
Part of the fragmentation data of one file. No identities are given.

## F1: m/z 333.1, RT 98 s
82.9 (64), 92.6 (56), 93.0 (999), 112.8 (55), 137.0 (108), 221.3 (106)

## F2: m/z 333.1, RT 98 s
137.0 (247), 161.0 (57), 216.9 (305), 220.0 (61), 287.5 (57), 297.1 (999)

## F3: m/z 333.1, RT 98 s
86.1 (166), 93.0 (572), 96.0 (155), 96.5 (145), 98.3 (134), 137.0 (999), 154.3 (153), 161.8 (141), 221.3 (248), 297.1 (308), 298.1 (151)

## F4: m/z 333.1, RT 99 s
50.8 (140), 66.4 (157), 67.5 (124), 93.0 (999), 95.4 (139), 171.3 (161), 221.3 (263), 270.6 (147)

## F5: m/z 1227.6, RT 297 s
85.0 (81), 113.0 (456), 131.0 (382), 143.5 (57), 155.8 (57), 277.1 (68), 298.7 (51), 304.3 (143), 304.3 (62), 337.1 (282), 379.1 (79), 423.2 (81), 469.2 (68), 483.2 (985), 503.3 (999), 555.2 (283), 615.2 (471)

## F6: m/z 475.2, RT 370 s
56.5 (108), 67.7 (109), 148.0 (116), 156.5 (131), 215.6 (999), 242.5 (122)
